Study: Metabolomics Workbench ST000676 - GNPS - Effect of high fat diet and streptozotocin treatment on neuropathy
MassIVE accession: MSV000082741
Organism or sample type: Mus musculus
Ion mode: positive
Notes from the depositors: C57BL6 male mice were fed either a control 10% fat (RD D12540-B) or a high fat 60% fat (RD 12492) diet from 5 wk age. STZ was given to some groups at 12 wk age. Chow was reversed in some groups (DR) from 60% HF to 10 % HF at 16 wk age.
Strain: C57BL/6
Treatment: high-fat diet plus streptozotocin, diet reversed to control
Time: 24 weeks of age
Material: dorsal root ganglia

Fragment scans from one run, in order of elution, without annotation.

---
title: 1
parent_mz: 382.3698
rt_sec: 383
peak_list:
- [60.052, 22]
- [282.316, 474]
- [312.329, 58]
- [322.350, 42]
- [340.360, 181]
- [364.404, 27]
- [382.371, 999]

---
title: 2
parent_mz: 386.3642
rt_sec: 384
peak_list:
- [58.067, 70]
- [310.348, 999]
- [369.390, 269]
- [386.365, 534]

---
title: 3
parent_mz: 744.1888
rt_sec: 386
peak_list:
- [184.074, 69]
- [601.517, 62]
- [602.525, 442]
- [603.528, 999]

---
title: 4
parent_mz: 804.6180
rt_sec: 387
peak_list:
- [184.072, 130]
- [605.552, 999]
- [746.569, 685]

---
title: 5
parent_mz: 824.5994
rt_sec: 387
peak_list:
- [184.072, 38]
- [185.073, 7]
- [262.051, 10]
- [340.320, 7]
- [340.390, 10]
- [625.522, 130]
- [639.567, 23]
- [644.611, 10]
- [683.569, 15]
- [766.538, 164]
- [806.617, 7]
- [806.671, 27]
- [807.605, 7]
- [824.592, 999]

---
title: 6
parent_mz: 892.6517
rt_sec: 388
peak_list:
- [184.072, 85]
- [707.596, 133]
- [834.602, 999]
- [892.648, 335]

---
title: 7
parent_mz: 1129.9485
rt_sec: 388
peak_list:
- [340.394, 222]
- [605.551, 266]
- [649.522, 32]
- [790.564, 240]
- [1129.950, 999]

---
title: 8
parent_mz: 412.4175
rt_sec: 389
peak_list:
- [59.063, 23]
- [60.047, 11]
- [72.081, 6]
- [308.337, 10]
- [310.351, 24]
- [324.326, 107]
- [324.338, 41]
- [326.337, 7]
- [326.350, 23]
- [336.363, 74]
- [341.349, 7]
- [346.221, 38]
- [352.392, 17]
- [354.368, 70]
- [354.389, 24]
- [356.360, 17]
- [356.380, 7]
- [394.397, 72]
- [394.420, 67]
- [394.443, 7]
- [395.400, 86]
- [412.421, 999]

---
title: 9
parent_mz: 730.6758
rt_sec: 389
peak_list:
- [184.073, 131]
- [340.394, 999]
- [730.667, 255]

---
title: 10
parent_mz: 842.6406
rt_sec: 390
peak_list:
- [184.072, 107]
- [657.576, 260]
- [701.548, 64]
- [784.589, 999]

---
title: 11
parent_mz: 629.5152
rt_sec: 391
peak_list:
- [149.073, 50]
- [422.401, 200]
- [499.430, 999]
- [611.481, 512]

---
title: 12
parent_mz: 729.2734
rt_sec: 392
peak_list:
- [184.074, 487]
- [264.268, 62]
- [265.277, 93]
- [302.297, 44]
- [339.289, 296]
- [391.287, 101]
- [547.516, 89]
- [547.542, 149]
- [548.517, 238]
- [548.547, 319]
- [548.568, 89]
- [549.522, 432]
- [549.547, 726]
- [550.548, 60]
- [551.539, 60]
- [566.550, 508]
- [567.554, 999]
